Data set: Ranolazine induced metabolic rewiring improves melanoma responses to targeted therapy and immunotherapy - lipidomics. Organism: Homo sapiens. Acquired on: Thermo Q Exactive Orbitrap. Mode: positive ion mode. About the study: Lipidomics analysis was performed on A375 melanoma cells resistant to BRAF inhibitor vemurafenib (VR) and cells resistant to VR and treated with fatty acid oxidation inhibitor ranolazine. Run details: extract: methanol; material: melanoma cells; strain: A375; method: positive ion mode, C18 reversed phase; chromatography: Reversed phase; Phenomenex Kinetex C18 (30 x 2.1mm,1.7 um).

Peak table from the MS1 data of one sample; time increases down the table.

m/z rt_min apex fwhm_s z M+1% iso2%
206.090 1.91 5.3e4 80 - - -
335.221 1.91 4.8e4 15 - - -
471.272 1.91 4.3e4 14 - - -
142.426 1.93 3.4e5 5 - - -
685.578 1.93 3.0e5 5 - - -
298.274 1.93 2.5e5 5 - - -
125.599 1.93 2.5e5 5 - - -
762.503 1.93 2.3e5 5 - - -
797.486 1.93 2.2e5 4 - - -
759.530 1.93 2.2e5 4 - - -
413.276 1.93 2.1e5 13 - - -
781.507 1.93 1.9e5 5 - - -
429.251 1.93 1.7e5 14 - - -
277.285 1.93 1.6e5 6 - - -
430.390 1.93 1.4e5 14 - - -
746.527 1.93 1.3e5 6 - - -
348.071 1.93 1.3e5 6 - - -
255.232 1.93 1.3e5 142 - - -
719.508 1.93 1.3e5 9 - - -
354.337 1.93 1.2e5 9 - - -
137.133 1.93 1.2e5 5 - - -
376.320 1.93 1.2e5 5 - - -
481.314 1.93 1.1e5 10 - - -
241.216 1.93 1.1e5 155 - - -
537.339 1.93 1.1e5 52 - - -
399.199 1.93 1.0e5 33 - - -
383.316 1.93 9.7e4 11 - - -
437.287 1.93 9.7e4 44 - - -
735.486 1.93 9.6e4 6 - - -
651.537 1.93 9.6e4 6 - - -
413.307 1.93 9.5e4 5 - - -
343.296 1.93 9.0e4 54 - - -
746.615 1.93 8.9e4 13 - - -
403.194 1.93 8.9e4 33 - - -
467.262 1.93 8.9e4 33 - - -
463.266 1.93 8.6e4 47 - - -
441.225 1.93 8.2e4 26 - - -
706.507 1.93 7.8e4 11 - - -
483.272 1.93 7.6e4 13 - - -
397.184 1.93 7.4e4 32 - - -
197.154 1.93 7.2e4 69 - - -
339.180 1.93 7.1e4 40 - - -
337.163 1.93 7.1e4 16 - - -
461.250 1.93 6.8e4 46 - - -
457.292 1.93 6.6e4 19 - - -
476.306 1.93 6.4e4 9 - - -
381.168 1.93 6.2e4 29 - - -
357.190 1.93 6.0e4 34 - - -
421.368 1.93 5.9e4 14 - - -
504.305 1.93 5.9e4 8 - - -
237.222 1.93 5.8e4 24 - - -
669.545 1.93 5.7e4 9 - - -
253.217 1.93 5.7e4 79 - - -
437.251 1.93 5.6e4 24 - - -
455.298 1.93 5.5e4 11 - - -
465.319 1.93 5.4e4 16 - - -
158.154 1.93 4.2e4 91 - - -
599.370 1.95 3.4e5 4 - - -
256.264 1.95 2.3e5 22 - - -
389.338 1.95 1.9e5 8 - - -
427.304 1.95 1.3e5 8 - - -
423.384 1.95 1.0e5 11 - - -
521.308 1.95 7.1e4 48 - - -
359.169 1.95 6.6e4 21 - - -
377.195 1.95 6.3e4 5 - - -
255.196 1.95 6.3e4 49 - - -
425.216 1.95 5.8e4 34 - - -
448.255 1.95 5.7e4 37 - - -
439.232 1.95 5.6e4 14 - - -
161.096 1.95 5.5e4 11 - - -
545.345 1.95 5.5e4 9 - - -
351.327 1.95 5.5e4 14 - - -
547.359 1.95 5.4e4 13 - - -
563.355 1.95 5.0e4 35 - - -
511.449 1.95 5.0e4 9 - - -
210.121 1.95 4.5e4 11 - - -
371.101 1.97 2.3e5 11 - - -
554.177 1.97 2.1e5 5 - - -
453.281 1.97 9.3e4 38 - - -
279.232 1.97 8.0e4 114 - - -
375.249 1.97 7.6e4 15 - - -
567.349 1.97 7.3e4 44 - - -
709.540 1.97 7.1e4 10 - - -
383.205 1.97 6.4e4 37 - - -
443.276 1.97 6.3e4 53 - - -
309.279 1.97 5.7e4 36 - - -
390.213 1.97 5.2e4 6 - - -
201.113 1.97 5.0e4 38 - - -
212.129 1.97 4.7e4 50 - - -
265.180 1.97 4.7e4 9 - - -
445.233 1.97 4.7e4 19 - - -
173.118 1.97 4.4e4 46 - - -
210.085 1.97 4.3e4 51 - - -
407.277 1.97 4.2e4 27 - - -
433.292 1.97 4.1e4 10 - - -
435.270 1.99 3.5e5 18 - - -
295.115 1.99 7.9e4 33 - - -
573.340 1.99 6.6e4 20 - - -
323.147 1.99 6.4e4 28 - - -
383.169 1.99 5.2e4 15 - - -
279.195 1.99 5.2e4 11 - - -
345.153 1.99 5.1e4 16 - - -
385.222 1.99 5.0e4 10 - - -
523.361 1.99 4.7e4 8 - - -
744.615 1.99 4.6e4 8 - - -
438.244 2.01 1.6e5 15 - - -
439.266 2.01 1.4e5 47 - - -
473.226 2.01 1.3e5 16 - - -
339.142 2.01 7.1e4 32 - - -
387.200 2.01 6.5e4 29 - - -
402.249 2.01 5.7e4 40 - - -
345.203 2.01 5.6e4 33 - - -
267.121 2.01 5.5e4 18 - - -
321.241 2.01 4.8e4 25 - - -
239.089 2.01 4.8e4 10 - - -
203.113 2.01 4.1e4 10 - - -
214.144 2.01 3.7e4 10 - - -
339.290 2.03 3.1e5 6 - - -
265.253 2.03 2.3e5 6 - - -
753.617 2.03 1.4e5 5 - - -
381.189 2.03 6.7e4 30 - - -
519.293 2.03 6.6e4 42 - - -
311.147 2.03 6.5e4 25 - - -
187.097 2.03 5.3e4 8 - - -
142.948 2.03 4.8e4 8 - - -
265.217 2.03 4.7e4 13 - - -
539.479 2.05 1.1e5 15 - - -
449.250 2.05 7.7e4 39 - - -
247.242 2.05 6.6e4 9 - - -
407.240 2.05 6.0e4 30 - - -
327.180 2.05 5.8e4 34 - - -
452.285 2.05 5.6e4 11 - - -
297.083 2.05 5.2e4 37 - - -
295.153 2.05 5.1e4 23 - - -
345.190 2.05 4.6e4 11 - - -
235.133 2.05 4.3e4 8 - - -
327.290 2.07 2.2e5 5 - - -
421.255 2.07 1.2e5 51 - - -
389.228 2.07 1.1e5 51 - - -
353.158 2.07 8.3e4 33 - - -
645.413 2.07 7.9e4 25 - - -
376.233 2.07 7.1e4 46 - - -
343.174 2.07 6.5e4 38 - - -
385.184 2.07 6.4e4 34 - - -
527.443 2.07 6.0e4 15 - - -
309.131 2.07 5.9e4 28 - - -
569.490 2.07 5.6e4 15 - - -
381.226 2.07 5.1e4 21 - - -
401.229 2.07 4.9e4 19 - - -
257.139 2.07 4.8e4 33 - - -
1065.865 2.07 4.7e4 10 - - -
293.211 2.07 4.6e4 21 - - -
135.084 2.07 4.3e4 13 - - -
132.143 2.07 4.2e4 9 - - -
455.335 2.10 2.5e5 5 - - -
459.270 2.10 1.4e5 37 - - -
363.253 2.10 1.3e5 18 - - -
457.241 2.10 1.0e5 18 - - -
341.158 2.10 9.6e4 41 - - -
411.225 2.10 7.7e4 15 - - -
283.116 2.10 6.5e4 33 - - -
375.213 2.10 6.2e4 44 - - -
297.131 2.10 5.9e4 32 - - -
385.235 2.10 5.2e4 5 - - -
408.309 2.12 1.6e5 10 - - -
244.191 2.12 1.3e5 8 - - -
377.229 2.12 1.3e5 20 - - -
209.154 2.12 1.1e5 59 - - -
329.158 2.12 1.1e5 38 - - -
365.229 2.12 8.4e4 48 - - -
226.180 2.12 7.0e4 8 - - -
271.227 2.12 6.8e4 16 - - -
250.178 2.12 6.6e4 8 - - -
211.169 2.12 4.9e4 21 - - -
139.095 2.12 4.2e4 11 - - -
284.295 2.14 2.4e5 9 - - -
719.561 2.16 3.1e5 10 - - -
1023.652 2.16 1.0e5 10 - - -
982.625 2.16 5.5e4 8 - - -
309.170 2.16 5.5e4 30 - - -
161.096 2.16 5.1e4 11 - - -
163.148 2.16 4.4e4 25 - - -
481.277 2.16 4.4e4 16 - - -
586.375 2.18 3.8e5 8 1 38 -
628.195 2.18 3.7e5 5 - - -
221.223 2.18 3.5e5 18 - - -
134.487 2.18 3.3e5 5 - - -
395.389 2.18 2.6e5 14 1 34 -
277.285 2.18 1.7e5 13 - - -
818.566 2.18 1.5e5 4 - - -
283.264 2.18 1.3e5 92 - - -
473.286 2.18 1.3e5 48 - - -
497.308 2.18 1.2e5 47 - - -
194.118 2.18 1.2e5 120 - - -
505.313 2.18 1.1e5 48 - - -
290.160 2.18 1.1e5 59 - - -
484.271 2.18 1.0e5 47 - - -
509.308 2.18 1.0e5 47 - - -
165.091 2.18 9.7e4 59 - - -
151.148 2.18 9.6e4 11 - - -
